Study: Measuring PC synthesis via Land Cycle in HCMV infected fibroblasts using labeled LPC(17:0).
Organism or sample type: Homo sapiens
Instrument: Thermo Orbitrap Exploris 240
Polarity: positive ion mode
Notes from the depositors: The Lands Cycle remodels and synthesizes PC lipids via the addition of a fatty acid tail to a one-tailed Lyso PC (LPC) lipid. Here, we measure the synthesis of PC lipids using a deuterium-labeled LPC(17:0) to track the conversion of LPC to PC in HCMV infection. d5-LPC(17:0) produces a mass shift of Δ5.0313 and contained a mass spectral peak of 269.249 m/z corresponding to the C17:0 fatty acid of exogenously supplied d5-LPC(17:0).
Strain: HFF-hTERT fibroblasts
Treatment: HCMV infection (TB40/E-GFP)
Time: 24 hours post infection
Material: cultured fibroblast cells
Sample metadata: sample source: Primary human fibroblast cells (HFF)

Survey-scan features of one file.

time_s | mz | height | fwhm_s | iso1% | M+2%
792 | 922.9160 | 1.6e5 | 5 | 58 | -
792 | 838.8221 | 1.2e5 | 4 | 46 | -
792 | 843.7780 | 6.6e4 | 4 | - | -
793 | 894.8492 | 1.2e5 | 8 | 66 | 25
793 | 774.7126 | 3.9e5 | 5 | 62 | 19
793 | 858.8063 | 3.5e5 | 6 | 62 | 25
793 | 779.6678 | 2.1e5 | 6 | 59 | 18
793 | 844.7888 | 7.9e4 | 6 | - | -
794 | 1042.9735 | 2.5e5 | 10 | - | -
794 | 848.8795 | 1.2e5 | 4 | 69 | -
794 | 1044.9802 | 9.0e4 | 8 | - | -
794 | 747.7590 | 7.4e4 | 5 | - | -
795 | 958.8794 | 4.2e5 | 12 | 70 | -
795 | 703.6366 | 3.6e5 | 4 | 48 | 15
795 | 782.7749 | 2.2e5 | 4 | 75 | 20
795 | 963.8348 | 9.7e4 | 9 | 79 | -
795 | 994.8586 | 1.5e5 | 6 | 66 | -
795 | 698.6817 | 1.1e5 | 5 | 62 | -
796 | 1078.9516 | 8.5e4 | 5 | 89 | -
797 | 1043.9773 | 1.9e5 | 10 | - | -
797 | 948.9315 | 1.4e5 | 5 | 71 | -
797 | 920.8652 | 1.3e5 | 8 | 54 | -
797 | 864.8376 | 1.0e5 | 6 | 60 | -
797 | 1004.9583 | 9.4e4 | 6 | - | -
797 | 894.8245 | 8.2e4 | 4 | 81 | -
797 | 869.7924 | 6.8e4 | 5 | 60 | -
798 | 369.3516 | 7.8e5 | 6 | 28 | 5
798 | 766.7438 | 1.3e5 | 5 | 74 | -
798 | 745.6262 | 8.6e4 | 5 | 57 | -
798 | 794.7749 | 2.1e5 | 5 | 70 | 22
798 | 1374.1811 | 1.4e5 | 12 | 77 | 58
798 | 762.7127 | 1.0e5 | 4 | 53 | -
798 | 846.8064 | 7.9e4 | 4 | 64 | -
798 | 1457.2718 | 6.7e4 | 6 | 90 | 81
800 | 947.8845 | 9.6e4 | 10 | - | -
800 | 800.7281 | 7.9e4 | 4 | 36 | -
800 | 1030.9745 | 8.4e4 | 6 | 71 | -
802 | 1004.9362 | 7.3e4 | 5 | 65 | -
802 | 946.8807 | 1.2e5 | 8 | - | -
802 | 1068.9896 | 1.1e5 | 9 | 60 | -
802 | 920.8403 | 1.0e5 | 6 | 76 | -
802 | 970.8558 | 1.0e5 | 5 | 81 | -
803 | 757.6747 | 6.6e4 | 6 | - | -
805 | 750.7125 | 6.8e5 | 6 | 54 | 21
805 | 834.8063 | 4.9e5 | 6 | 61 | 25
805 | 755.6681 | 4.3e5 | 6 | 51 | -
805 | 913.8195 | 3.6e5 | 5 | 60 | 26
805 | 978.9422 | 1.8e5 | 6 | 73 | 31
805 | 950.9112 | 1.1e5 | 6 | 88 | 26
805 | 820.7907 | 8.9e4 | 6 | 56 | -
805 | 996.8728 | 6.9e4 | 6 | - | -
805 | 997.8775 | 7.0e4 | 4 | - | -
807 | 826.7442 | 7.8e4 | 4 | 54 | -
807 | 1010.9114 | 6.2e4 | 14 | 66 | -
807 | 1004.9576 | 8.3e4 | 8 | 55 | -
807 | 973.8989 | 6.6e4 | 9 | - | -
807 | 910.8374 | 6.2e4 | 3 | 56 | -
808 | 934.8799 | 4.5e5 | 7 | 66 | 28
808 | 1018.9738 | 3.5e5 | 6 | 70 | 26
809 | 939.8355 | 1.2e5 | 5 | 63 | 33
811 | 743.6676 | 9.4e4 | 5 | 64 | -
812 | 803.7392 | 1.3e5 | 4 | 58 | -
812 | 822.8064 | 1.2e5 | 5 | 55 | -
812 | 738.7128 | 9.7e4 | 5 | 67 | -
812 | 781.6835 | 6.1e5 | 5 | 64 | 20
812 | 818.7752 | 1.2e5 | 4 | 68 | -
812 | 797.6570 | 1.1e5 | 4 | 52 | -
813 | 846.8064 | 2.1e5 | 4 | 56 | -
813 | 965.8507 | 1.6e5 | 6 | 80 | 32
814 | 960.8952 | 8.7e5 | 7 | 69 | 25
814 | 1044.9894 | 6.7e5 | 5 | 84 | 32
814 | 1030.9758 | 1.5e5 | 5 | 74 | -
814 | 1401.2086 | 1.1e5 | 18 | 88 | -
814 | 1002.9420 | 7.9e4 | 5 | 65 | -
814 | 922.8798 | 7.1e4 | 6 | - | -
814 | 848.8191 | 6.6e4 | 7 | - | -
815 | 986.9106 | 4.0e5 | 11 | 67 | -
815 | 1071.0051 | 2.0e5 | 9 | 72 | 32
815 | 991.8670 | 7.4e4 | 9 | 79 | -
817 | 980.9357 | 6.4e4 | 4 | - | -
819 | 876.9106 | 1.5e5 | 5 | 64 | 24
819 | 775.7902 | 9.9e4 | 4 | 59 | -
819 | 896.8430 | 9.5e4 | 5 | 67 | -
819 | 797.7719 | 7.8e4 | 4 | 58 | -
819 | 802.7438 | 7.7e4 | 4 | - | -
820 | 948.8970 | 9.3e4 | 5 | 51 | -
821 | 1006.9518 | 2.4e5 | 5 | 85 | 27
821 | 992.9350 | 6.1e4 | 3 | - | -
821 | 922.8579 | 3.8e5 | 5 | 68 | 23
821 | 927.8134 | 9.7e4 | 6 | 83 | -
822 | 731.6680 | 1.5e5 | 4 | 43 | -
822 | 726.7133 | 6.3e4 | 5 | 66 | -
822 | 810.8061 | 1.4e5 | 4 | 59 | 24
822 | 974.9119 | 7.3e4 | 8 | 70 | -
824 | 948.8728 | 3.7e5 | 6 | 74 | 28
824 | 794.7748 | 2.3e5 | 4 | 57 | 21
825 | 822.8062 | 3.7e5 | 4 | 64 | 21
825 | 1032.9672 | 2.1e5 | 5 | 74 | 34
825 | 1492.3774 | 1.3e5 | 4 | 107 | 66
825 | 953.8285 | 9.4e4 | 6 | 68 | -
825 | 808.7897 | 8.5e4 | 5 | - | -
825 | 809.7939 | 7.2e4 | 4 | - | -
825 | 1012.9270 | 6.8e4 | 11 | 77 | -
826 | 773.6573 | 1.6e5 | 6 | 76 | 21
826 | 1403.2207 | 8.6e4 | 20 | 59 | -
828 | 936.8962 | 1.8e5 | 5 | 76 | 25
828 | 1020.9901 | 1.5e5 | 4 | 90 | 25
829 | 862.8376 | 4.4e5 | 6 | 75 | 21
829 | 848.8219 | 9.5e4 | 6 | 59 | -
829 | 778.7438 | 4.8e5 | 6 | 67 | 22
829 | 783.6994 | 3.2e5 | 6 | 64 | 21
831 | 1047.0049 | 2.3e5 | 6 | 74 | 33
831 | 854.7750 | 9.6e4 | 5 | 68 | -
831 | 967.8675 | 9.4e4 | 6 | 88 | 44
832 | 962.9108 | 3.2e5 | 8 | 73 | 29
832 | 938.8681 | 7.4e4 | 5 | 79 | -
835 | 988.9262 | 3.9e5 | 8 | 73 | 26
835 | 1073.0207 | 2.8e5 | 7 | 67 | 30
835 | 993.8819 | 8.6e4 | 8 | 75 | 25
835 | 1059.0054 | 6.2e4 | 8 | 90 | -
837 | 804.7596 | 7.1e4 | 6 | 76 | -
838 | 850.8374 | 2.0e5 | 4 | 56 | 22
838 | 771.6991 | 1.5e5 | 6 | 57 | 16
838 | 766.7438 | 1.5e5 | 5 | 73 | 22
838 | 1014.9420 | 1.3e5 | 7 | 71 | 39
838 | 1100.0396 | 9.1e4 | 6 | - | -
840 | 1099.0362 | 8.1e4 | 8 | - | -
841 | 1004.9946 | 7.2e4 | 6 | 68 | -
842 | 904.9419 | 2.6e5 | 4 | 66 | 22
842 | 825.8033 | 1.3e5 | 4 | 59 | -
842 | 820.8485 | 1.2e5 | 4 | 61 | -
842 | 924.8746 | 6.6e4 | 4 | 89 | -
842 | 890.9271 | 6.6e4 | 5 | 52 | -
843 | 803.8214 | 1.4e5 | 4 | 70 | 18
844 | 1034.9830 | 1.0e5 | 5 | 71 | -
844 | 950.8886 | 1.5e5 | 6 | 69 | -
848 | 825.8251 | 6.5e4 | 3 | - | -
848 | 838.8376 | 4.7e5 | 5 | 58 | 24
848 | 759.6992 | 4.3e5 | 5 | 60 | 17
848 | 754.7433 | 2.5e5 | 5 | 71 | 17
850 | 850.8375 | 3.2e5 | 5 | 60 | 22
850 | 822.8062 | 2.1e5 | 5 | 60 | -
850 | 807.7702 | 2.0e5 | 4 | 55 | -
850 | 964.9266 | 1.6e5 | 5 | 77 | 31
850 | 1049.0202 | 1.1e5 | 4 | 69 | -
850 | 801.6888 | 1.1e5 | 5 | 65 | -
850 | 836.8214 | 7.2e4 | 5 | - | -
850 | 856.7907 | 6.9e4 | 4 | 64 | -
850 | 1549.4433 | 6.7e4 | 3 | - | -
853 | 990.9423 | 2.1e5 | 6 | 68 | 31
854 | 1075.0364 | 1.8e5 | 6 | 65 | 25
854 | 546.3597 | 6.4e4 | 57 | - | -
855 | 890.8683 | 6.6e4 | 4 | 69 | -
855 | 966.9007 | 6.2e4 | 4 | 63 | -
856 | 1016.9576 | 1.3e5 | 6 | 75 | 35
856 | 1101.0520 | 1.1e5 | 7 | - | -
856 | 882.8066 | 9.3e4 | 4 | 58 | -
858 | 1102.0556 | 9.3e4 | 6 | - | -
860 | 878.8686 | 6.6e4 | 8 | 75 | -
860 | 1315.3615 | 6.3e4 | 4 | 120 | -
861 | 799.7304 | 7.4e4 | 6 | - | -
863 | 853.8342 | 8.5e4 | 5 | - | -
863 | 831.8526 | 7.2e4 | 6 | - | -
864 | 932.9728 | 1.6e5 | 4 | 86 | 33
864 | 832.8566 | 6.4e4 | 3 | - | -
865 | 848.8797 | 8.8e4 | 4 | 80 | -
867 | 1351.8719 | 7.8e4 | 5 | 119 | -
870 | 1286.0079 | 7.3e4 | 4 | 97 | -
872 | 1281.0518 | 2.3e5 | 4 | 96 | 46
872 | 1365.1462 | 1.4e5 | 4 | 86 | 43
872 | 852.8531 | 6.5e4 | 5 | 71 | -
873 | 787.7304 | 2.9e5 | 5 | 58 | 20
873 | 782.7746 | 2.0e5 | 5 | 61 | -
873 | 866.8688 | 3.7e5 | 5 | 62 | 20
873 | 369.3516 | 2.5e5 | 4 | 34 | -
874 | 892.8843 | 2.6e5 | 4 | 70 | 23
874 | 808.7907 | 2.0e5 | 5 | 65 | 29
874 | 813.7457 | 1.9e5 | 4 | 48 | -
886 | 1264.1902 | 1.2e5 | 4 | 44 | -
886 | 1263.1879 | 8.8e4 | 5 | - | -
897 | 836.8220 | 9.6e4 | 5 | 67 | -
897 | 920.9156 | 9.2e4 | 5 | 77 | -
898 | 841.7776 | 6.4e4 | 4 | 71 | -
900 | 760.5853 | 1.2e5 | 3 | 53 | -
906 | 989.0358 | 6.6e4 | 4 | - | -
911 | 760.5850 | 1.1e5 | 3 | - | -
913 | 1331.2496 | 2.1e5 | 4 | 104 | 73
913 | 1415.3431 | 8.9e4 | 4 | 106 | 42
917 | 454.2279 | 6.8e4 | 3 | - | -
931 | 414.2701 | 2.0e5 | 582 | 17 | -
936 | 1399.3121 | 1.1e5 | 4 | 99 | 66
948 | 536.4002 | 1.0e5 | 460 | - | -
953 | 441.2975 | 8.4e4 | 320 | - | -
967 | 647.5222 | 1.4e5 | 513 | - | -
970 | 497.3817 | 1.1e5 | 195 | - | -
970 | 674.5051 | 8.6e4 | 62 | - | -
979 | 660.6143 | 6.3e4 | 183 | - | -
988 | 381.2977 | 9.6e4 | 26 | - | -
990 | 675.5535 | 8.5e4 | 462 | - | -
1005 | 417.1439 | 7.2e4 | 100 | - | -
1012 | 531.2717 | 1.3e5 | 383 | - | -
1017 | 591.4595 | 3.7e5 | 573 | - | -
1017 | 713.6484 | 9.1e4 | 8 | - | -
1018 | 755.6954 | 1.7e5 | 18 | - | -
1020 | 399.3664 | 7.2e4 | 170 | - | -
1022 | 472.2174 | 7.5e4 | 72 | - | -
1022 | 657.5854 | 1.5e5 | 36 | - | -
1022 | 959.8826 | 9.2e4 | 16 | - | -
1023 | 409.1622 | 1.7e5 | 425 | - | -
1034 | 471.2141 | 2.2e5 | 463 | - | -
1034 | 470.2230 | 7.6e4 | 30 | - | -
1034 | 442.2282 | 3.0e5 | 458 | - | -
1035 | 684.3224 | 6.4e4 | 152 | - | -
1038 | 423.2139 | 4.6e5 | 527 | - | -
1042 | 490.2281 | 2.1e5 | 423 | - | -
1042 | 961.8981 | 9.8e4 | 30 | - | -
1042 | 750.5589 | 9.4e4 | 31 | - | -
1042 | 516.3320 | 9.0e4 | 337 | - | -
1042 | 380.3525 | 6.7e4 | 16 | - | -
1043 | 427.1727 | 3.4e5 | 405 | - | -
1043 | 656.5825 | 3.3e5 | 384 | - | -
1043 | 483.2717 | 3.3e5 | 475 | - | -
1043 | 359.2048 | 2.1e5 | 611 | - | -
1043 | 479.3198 | 1.8e5 | 342 | - | -
1043 | 279.1590 | 1.6e5 | 572 | - | -
1043 | 485.2727 | 1.6e5 | 420 | - | -
1043 | 572.4369 | 1.5e5 | 435 | - | -
1043 | 494.4113 | 1.4e5 | 381 | - | -
1043 | 683.3190 | 1.4e5 | 221 | - | -
1043 | 765.5777 | 1.4e5 | 244 | - | -
1046 | 489.2247 | 6.3e5 | 470 | - | -
1046 | 726.3696 | 6.4e4 | 42 | - | -
1047 | 453.2248 | 1.8e5 | 439 | - | -
1048 | 371.3156 | 7.3e4 | 40 | - | -
1049 | 568.3633 | 4.7e5 | 415 | - | -
1049 | 442.2948 | 1.3e5 | 272 | - | -
1049 | 488.3369 | 1.1e5 | 9 | - | -
1049 | 532.3633 | 7.7e4 | 25 | 40 | -
1049 | 392.2878 | 5.9e5 | 685 | - | -
1049 | 564.4317 | 1.6e5 | 521 | - | -
1049 | 572.4884 | 1.3e5 | 246 | - | -
1049 | 454.3740 | 8.9e4 | 193 | - | -
1051 | 517.2196 | 7.7e4 | 229 | - | -
1053 | 672.6045 | 1.6e5 | 325 | - | -
1053 | 424.2175 | 1.4e5 | 461 | - | -
1053 | 957.8670 | 1.0e5 | 6 | - | -
1053 | 728.6673 | 8.8e4 | 4 | - | -
1059 | 526.2024 | 7.2e4 | 72 | - | -
1060 | 467.1651 | 1.2e5 | 370 | - | -
1061 | 725.3662 | 1.1e5 | 132 | - | -
1066 | 436.2694 | 7.6e5 | 643 | - | -
1066 | 418.2589 | 5.5e5 | 616 | - | -
1066 | 466.2588 | 2.0e5 | 487 | - | -
1066 | 440.3583 | 1.1e5 | 281 | 30 | -
1066 | 225.1962 | 7.9e4 | 60 | - | -
1066 | 602.4473 | 7.4e4 | 80 | - | -
1066 | 441.1888 | 6.9e4 | 122 | - | -
1067 | 754.6921 | 2.9e5 | 359 | - | -
1067 | 353.2662 | 7.0e4 | 117 | - | -
1067 | 431.2428 | 6.5e4 | 142 | - | -
1068 | 684.6136 | 2.0e5 | 157 | - | -
1068 | 469.2196 | 1.7e5 | 415 | - | -
1068 | 428.1761 | 9.9e4 | 128 | - | -
1068 | 662.6080 | 7.8e4 | 108 | - | -
1068 | 493.4082 | 7.5e5 | 465 | - | -
1068 | 381.1674 | 6.5e5 | 485 | - | -
1068 | 520.3632 | 5.3e5 | 382 | - | -
1068 | 257.2668 | 5.1e5 | 831 | - | -
1068 | 502.3527 | 3.8e5 | 422 | - | -
1068 | 562.4103 | 2.6e5 | 192 | - | -
1068 | 460.3057 | 2.6e5 | 344 | - | -
1068 | 569.3667 | 2.0e5 | 255 | - | -
1069 | 484.2691 | 4.7e5 | 618 | - | -
1069 | 437.2728 | 2.1e5 | 512 | - | -
1069 | 410.3477 | 6.9e4 | 126 | - | -
1070 | 400.1813 | 5.1e5 | 438 | - | -
1070 | 285.2981 | 3.7e5 | 830 | - | -
1070 | 377.2153 | 2.2e5 | 570 | - | -
1070 | 506.3114 | 9.5e4 | 30 | - | -
1075 | 461.3093 | 8.3e4 | 182 | - | -
1076 | 376.2119 | 8.8e5 | 667 | - | -
1076 | 404.2068 | 3.1e5 | 559 | - | -
1077 | 665.3084 | 6.4e4 | 108 | - | -
1079 | 542.4262 | 1.4e5 | 415 | - | -
1079 | 419.2432 | 1.3e5 | 412 | - | -
1079 | 685.6162 | 8.8e4 | 29 | - | -
1079 | 554.3477 | 8.4e4 | 59 | - | -
1079 | 740.6764 | 8.0e4 | 45 | - | -
1080 | 484.1554 | 1.4e5 | 230 | - | -
1081 | 488.3007 | 1.2e5 | 236 | - | -
1081 | 422.2174 | 2.0e5 | 439 | - | -
1083 | 377.1961 | 1.1e5 | 150 | - | -
1087 | 521.3667 | 1.7e5 | 347 | - | -
1088 | 478.3164 | 5.3e5 | 471 | - | -
1088 | 448.2694 | 1.2e5 | 390 | - | -
1088 | 457.1364 | 1.0e5 | 151 | - | -
1093 | 490.3164 | 6.2e4 | 18 | - | -
1093 | 629.5546 | 1.7e5 | 331 | - | -
1094 | 358.2013 | 8.3e5 | 705 | - | -
1094 | 550.3525 | 2.1e5 | 248 | 43 | -
1094 | 548.3583 | 1.1e5 | 178 | - | -
1094 | 506.3476 | 8.4e4 | 119 | - | -
1095 | 212.2009 | 7.7e4 | 279 | - | -
1102 | 563.4130 | 6.8e4 | 53 | - | -
1105 | 395.2260 | 2.7e5 | 582 | - | -
1118 | 274.2740 | 1.2e5 | 422 | - | -
1118 | 209.2012 | 7.7e4 | 207 | - | -
1118 | 718.5313 | 6.3e4 | 13 | - | -
1119 | 443.2309 | 6.8e4 | 44 | - | -
1124 | 450.3578 | 2.8e5 | 296 | - | -
1124 | 363.1568 | 1.2e5 | 557 | - | -
1124 | 506.4204 | 6.7e4 | 14 | - | -
1125 | 464.2643 | 1.4e5 | 471 | - | -
1133 | 610.4102 | 1.3e5 | 380 | - | -
1151 | 957.8677 | 7.2e4 | 13 | - | -
1153 | 214.2165 | 6.7e4 | 167 | - | -
1161 | 405.2103 | 9.0e4 | 328 | - | -
1167 | 620.4941 | 9.9e4 | 246 | - | -
1172 | 419.2621 | 1.5e5 | 447 | - | -
1177 | 210.1206 | 6.8e4 | 283 | - | -
1180 | 498.3999 | 1.2e5 | 416 | - | -
1195 | 451.3614 | 8.1e4 | 153 | - | -
1196 | 358.3681 | 9.9e4 | 224 | - | -
1196 | 596.3584 | 6.3e4 | 8 | - | -
1196 | 563.4285 | 4.0e5 | 575 | - | -
1196 | 382.1708 | 1.6e5 | 400 | 18 | -
1200 | 520.4359 | 2.1e5 | 319 | - | -
1204 | 750.5587 | 8.8e4 | 9 | - | -
1204 | 601.5231 | 1.2e5 | 239 | - | -
1204 | 586.4526 | 1.2e5 | 446 | - | -
1204 | 810.7548 | 8.2e4 | 10 | - | -
1217 | 535.3968 | 2.6e5 | 550 | - | -
1228 | 630.4788 | 1.1e5 | 366 | - | -
1228 | 478.3891 | 6.3e5 | 102 | - | -
1228 | 600.5199 | 2.9e5 | 349 | - | -
1228 | 503.3561 | 1.3e5 | 120 | 19 | -
1228 | 521.4394 | 8.1e4 | 13 | - | -
1247 | 306.2769 | 8.5e4 | 310 | - | -
1250 | 413.2663 | 6.7e5 | 582 | - | -
1252 | 592.4629 | 1.5e5 | 521 | - | -
1253 | 507.3655 | 6.8e4 | 91 | - | -
1257 | 474.0711 | 1.1e5 | 197 | - | -
1266 | 513.8426 | 7.9e4 | 81 | - | -
1266 | 393.2907 | 9.6e4 | 68 | - | -
1269 | 648.5256 | 7.6e4 | 23 | - | -
1269 | 619.4908 | 2.5e5 | 543 | - | -
1271 | 479.3925 | 1.9e5 | 309 | - | -
1271 | 464.3733 | 1.2e5 | 137 | - | -
1274 | 357.3184 | 7.4e4 | 76 | - | -
1274 | 398.3629 | 2.3e5 | 494 | - | -
1274 | 535.1526 | 7.8e4 | 242 | - | -
1279 | 528.4107 | 1.6e5 | 499 | - | -
1279 | 396.3321 | 8.4e4 | 126 | - | -
1279 | 401.1839 | 8.3e4 | 161 | - | -
1308 | 704.5158 | 7.7e4 | 24 | 39 | -
1308 | 660.4892 | 1.1e5 | 267 | 38 | -
1308 | 435.3218 | 6.9e4 | 15 | - | -
1309 | 310.0087 | 8.9e4 | 44 | - | -
1311 | 520.3334 | 9.1e4 | 5 | - | -
1311 | 446.2902 | 6.8e4 | 9 | - | -
1312 | 295.9566 | 1.3e5 | 109 | - | -
1312 | 564.3592 | 9.5e4 | 6 | 26 | -
1312 | 445.2334 | 1.7e5 | 8 | 35 | -
1312 | 608.3852 | 6.5e4 | 6 | - | -
1313 | 594.1608 | 3.4e5 | 3 | 33 | -
1313 | 760.5856 | 2.0e5 | 3 | - | -
1313 | 786.6011 | 1.1e5 | 4 | - | -
1313 | 599.1160 | 1.1e5 | 3 | - | -
1313 | 577.1340 | 6.6e4 | 4 | - | -
1315 | 579.4025 | 8.2e4 | 19 | - | -
1315 | 607.4340 | 7.5e4 | 20 | 40 | -
1315 | 692.8354 | 1.0e5 | 13 | - | -
1315 | 420.8851 | 8.6e4 | 14 | - | -
1316 | 278.2454 | 1.2e5 | 240 | 21 | -
1316 | 760.8228 | 8.8e4 | 9 | - | -
1316 | 497.3819 | 8.3e4 | 13 | 40 | -
1316 | 488.8728 | 7.1e4 | 14 | - | -
1316 | 424.8971 | 6.6e4 | 19 | - | -
1317 | 838.8389 | 1.7e5 | 9 | - | -
1317 | 788.6166 | 1.4e5 | 2 | - | -
1317 | 362.9265 | 1.4e5 | 14 | - | -
1317 | 624.8478 | 8.8e4 | 10 | - | -
1317 | 556.8603 | 7.4e4 | 13 | - | -
1317 | 906.8253 | 6.8e4 | 9 | - | -
1317 | 760.5855 | 2.8e5 | 2 | 53 | -
1317 | 594.1610 | 2.4e5 | 3 | - | -
1317 | 786.6016 | 1.5e5 | 3 | - | -
1317 | 758.5698 | 1.0e5 | 3 | - | -
1317 | 732.5543 | 7.9e4 | 4 | 40 | -
1318 | 702.8640 | 2.7e5 | 10 | - | -
1318 | 566.8889 | 2.5e5 | 11 | 10 | -
1319 | 430.9139 | 4.1e5 | 14 | - | -
1319 | 634.8765 | 2.0e5 | 11 | - | -
1320 | 226.9515 | 3.7e5 | 16 | 5 | -
1320 | 498.9014 | 2.4e5 | 13 | - | -
1320 | 770.8514 | 1.8e5 | 10 | - | -
1320 | 608.8772 | 9.8e4 | 14 | - | -
1320 | 540.8896 | 7.9e4 | 13 | - | -
1320 | 472.9021 | 6.8e4 | 16 | - | -
1321 | 379.1308 | 8.5e4 | 19 | 27 | -
